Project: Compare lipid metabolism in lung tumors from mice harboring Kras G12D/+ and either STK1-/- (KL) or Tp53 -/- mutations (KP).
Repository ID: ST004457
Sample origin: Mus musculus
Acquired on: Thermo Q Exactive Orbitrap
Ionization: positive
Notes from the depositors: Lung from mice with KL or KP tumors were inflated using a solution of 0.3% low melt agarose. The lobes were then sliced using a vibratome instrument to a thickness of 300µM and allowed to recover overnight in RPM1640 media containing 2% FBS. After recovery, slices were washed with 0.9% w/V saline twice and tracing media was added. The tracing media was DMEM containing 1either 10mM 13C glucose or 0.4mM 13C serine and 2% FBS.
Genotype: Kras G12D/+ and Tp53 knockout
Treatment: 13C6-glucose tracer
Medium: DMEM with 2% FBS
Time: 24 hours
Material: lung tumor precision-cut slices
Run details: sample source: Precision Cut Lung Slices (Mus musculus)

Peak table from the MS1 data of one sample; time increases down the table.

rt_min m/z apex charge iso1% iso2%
6.42 291.253 2.3e6 1 19 -
6.43 624.386 2.2e6 1 30 -
6.45 416.337 1.1e7 1 23 5
6.45 316.284 1.1e6 1 20 -
6.45 542.324 9.9e5 - - -
6.46 490.290 1.0e7 1 24 5
6.46 483.358 2.8e6 1 15 -
6.46 493.300 2.8e6 1 27 10
6.46 506.264 1.0e6 1 52 12
6.47 479.345 4.7e6 - - -
6.47 313.273 4.4e6 1 22 3
6.47 481.352 4.4e6 1 38 -
6.47 478.341 4.4e6 - - -
6.47 476.335 4.4e6 - - -
6.47 477.338 4.0e6 - - -
6.47 474.328 3.4e6 - - -
6.47 480.348 3.3e6 - - -
6.47 475.331 3.2e6 - - -
6.48 558.302 3.9e6 1 23 6
6.48 595.285 2.8e6 1 25 7
6.48 655.315 1.8e6 1 31 -
6.48 576.313 1.8e6 1 25 6
6.49 573.303 6.8e6 1 29 7
6.49 542.426 3.3e6 1 28 6
6.49 299.305 1.1e6 - - -
6.50 276.290 2.2e6 1 17 -
6.51 498.282 5.0e6 1 24 13
6.51 650.402 2.0e6 1 33 7
6.51 356.246 1.1e6 1 19 7
6.52 660.384 2.5e6 1 32 7
6.52 641.412 1.7e6 1 29 13
6.54 524.298 8.3e6 1 28 5
6.55 498.399 3.1e6 1 29 5
6.55 426.261 1.8e6 1 17 -
6.55 548.298 9.9e5 1 28 -
6.57 519.316 1.1e6 1 22 -
6.58 542.324 3.9e6 1 29 6
6.58 298.274 2.7e6 1 18 -
6.58 280.263 2.4e6 1 19 -
6.59 584.473 1.1e6 1 30 -
6.60 491.308 1.6e6 - - -
6.60 648.381 1.2e6 1 26 -
6.60 400.272 9.5e5 1 19 -
6.61 467.277 4.2e6 1 24 4
6.61 485.288 4.0e6 1 24 4
6.61 303.289 3.4e6 1 19 -
6.61 383.246 2.4e6 1 20 4
6.61 320.316 2.1e6 1 19 -
6.61 540.447 1.8e6 1 27 6
6.61 507.269 1.7e6 1 24 -
6.61 449.266 1.7e6 1 24 -
6.61 473.297 1.6e6 1 16 -
6.62 518.324 2.0e6 1 29 -
6.62 258.243 1.7e6 1 15 -
6.63 652.418 4.8e6 1 33 8
6.63 454.374 3.0e6 1 22 6
6.63 496.420 2.6e6 1 25 4
6.63 444.299 3.3e6 1 21 5
6.63 532.351 2.7e6 1 23 4
6.63 452.394 2.7e6 1 23 -
6.63 449.254 1.5e6 1 21 -
6.63 433.331 1.2e6 1 28 -
6.63 576.378 9.9e5 1 30 -
6.63 674.400 9.9e5 1 39 -
6.64 488.325 4.8e6 1 23 4
6.64 364.342 4.0e6 1 24 -
6.64 347.315 3.4e6 1 20 -
6.64 408.368 3.1e6 1 22 -
6.64 391.342 1.3e6 1 24 -
6.64 493.281 9.7e5 - - -
6.65 339.289 2.6e6 1 23 -
6.66 582.376 1.0e6 1 36 -
6.67 332.331 8.6e6 1 23 3
6.67 581.308 4.2e6 1 28 6
6.67 386.326 3.1e6 1 24 -
6.67 500.276 2.6e6 1 25 5
6.67 599.319 2.3e6 1 29 6
6.67 584.318 1.8e6 1 25 8
6.67 621.301 1.0e6 1 27 -
6.67 602.329 9.7e5 1 27 9
6.69 487.356 3.8e6 1 25 4
6.70 482.324 5.1e6 1 24 4
6.70 485.334 1.2e6 1 24 -
6.70 546.280 2.8e6 1 27 5
6.70 410.347 2.5e6 1 19 -
6.71 570.340 2.3e6 1 29 6
6.71 517.329 1.1e6 1 23 -
6.71 329.159 1.0e6 1 24 -
6.71 546.400 9.6e5 1 32 -
6.72 606.371 3.3e6 1 24 3
6.73 403.232 2.8e6 1 23 -
6.73 596.392 2.1e6 1 34 8
6.74 442.352 4.9e6 1 27 6
6.75 669.444 8.9e6 1 30 9
6.75 532.280 1.8e6 - - -
6.75 681.483 1.2e6 1 46 92
6.76 688.416 9.4e6 1 35 7
6.76 519.316 4.2e6 1 20 3
6.76 691.425 1.6e6 1 36 9
6.76 553.372 1.3e6 1 24 -
6.78 349.295 1.2e6 1 20 10
6.79 366.321 1.3e6 1 18 -
6.79 555.377 1.1e6 1 43 -
6.80 511.303 2.4e6 1 28 5
6.80 493.293 2.1e6 - - -
6.80 528.293 1.3e6 1 28 -
6.80 455.287 1.2e6 - - -
6.80 533.284 1.0e6 1 23 -
6.81 452.277 9.5e6 1 22 3
6.82 559.324 4.2e6 1 25 6
6.82 332.321 1.7e6 1 22 -
6.83 542.322 5.8e6 1 29 -
6.83 545.332 3.1e6 1 22 -
6.83 508.303 1.3e6 1 32 -
6.84 472.342 1.1e6 1 34 -
6.84 600.468 1.0e6 1 38 -
6.85 592.350 2.3e6 1 28 6
6.85 452.313 1.4e6 1 22 -
6.85 590.321 1.3e6 - - -
6.86 566.322 4.7e6 1 30 -
6.86 574.340 4.4e6 1 27 7
6.86 571.350 3.4e6 1 26 5
6.86 569.332 1.7e6 - - -
6.87 454.329 2.3e6 1 25 -
6.87 574.314 9.7e5 1 37 -
6.88 485.334 4.5e6 1 18 -
6.89 313.321 2.9e6 - - -
6.89 504.306 2.1e6 1 27 -
6.89 509.337 2.1e6 1 29 -
6.89 305.268 1.7e6 1 16 -
6.90 517.330 6.6e6 1 24 4
6.91 500.275 1.5e6 1 23 -
6.91 556.442 1.4e6 1 32 -
6.92 481.303 2.8e6 1 19 4
6.92 412.342 1.2e6 1 24 -
6.92 337.273 9.7e5 - - -
6.95 526.293 1.1e7 1 30 5
6.95 505.302 4.9e6 1 24 -
6.95 524.275 3.6e6 1 28 -
6.95 529.303 2.8e6 1 24 5
6.95 361.274 1.6e6 1 27 -
6.95 548.274 1.2e6 1 34 -
6.95 508.340 1.2e6 - - -
6.96 410.266 3.4e6 1 19 -
6.96 348.274 1.6e6 1 19 -
6.96 412.282 1.2e6 1 18 -
6.97 445.308 5.3e6 1 20 3
6.97 311.294 2.4e6 1 18 -
6.97 728.447 1.1e6 1 43 13
6.97 706.465 3.9e6 1 37 10
6.97 709.475 1.0e6 1 33 9
6.99 504.334 3.9e6 1 24 5
6.99 545.333 3.8e6 - - -
6.99 486.324 3.8e6 1 26 -
6.99 332.321 1.6e6 1 19 -
6.99 261.242 1.1e6 1 19 -
6.99 468.314 1.1e6 1 31 -
6.99 579.387 1.0e6 1 28 -
7.00 512.416 2.1e6 1 23 -
7.01 571.349 1.1e7 1 29 5
7.01 590.321 4.0e6 1 35 8
7.01 558.295 1.5e6 1 27 -
7.04 569.332 3.9e6 1 27 -
7.04 582.295 1.4e6 1 26 9
7.04 593.331 9.5e5 - - -
7.04 326.378 6.6e6 1 25 -
7.07 468.389 2.0e6 1 24 -
7.07 583.323 1.1e6 - - -
7.07 344.315 1.0e6 1 17 -
7.08 341.305 5.0e6 1 23 4
7.08 601.334 1.6e6 1 27 8
7.08 694.465 1.6e6 1 49 14
7.08 624.386 1.5e6 1 33 7
7.08 500.274 1.3e6 1 28 -
7.09 548.274 1.6e6 1 26 -
7.10 529.302 8.3e6 1 26 5
7.10 422.324 4.7e6 1 23 3
7.11 481.303 7.7e6 1 22 4
7.11 484.282 1.1e6 1 37 -
7.11 503.362 1.0e6 - - -
7.12 526.313 5.9e6 1 29 6
7.12 509.383 2.9e6 - - -
7.12 507.376 2.3e6 - - -
7.12 506.373 1.9e6 - - -
7.12 510.386 1.7e6 - - -
7.13 511.390 2.4e6 1 37 -
7.13 504.366 1.5e6 - - -
7.13 513.396 1.5e6 1 23 -
7.14 524.274 4.1e6 1 25 -
7.14 638.403 3.8e6 1 33 12
7.14 508.379 2.3e6 - - -
7.14 534.295 1.5e6 - - -
7.15 505.369 1.4e6 - - -
7.16 424.363 2.0e6 1 21 -
7.17 508.339 2.8e6 1 29 6
7.18 330.246 1.7e6 1 21 -
7.18 699.371 1.1e6 1 46 12
7.18 555.388 9.7e5 - - -
7.19 450.358 2.2e6 1 27 8
7.19 650.397 2.1e6 - - -
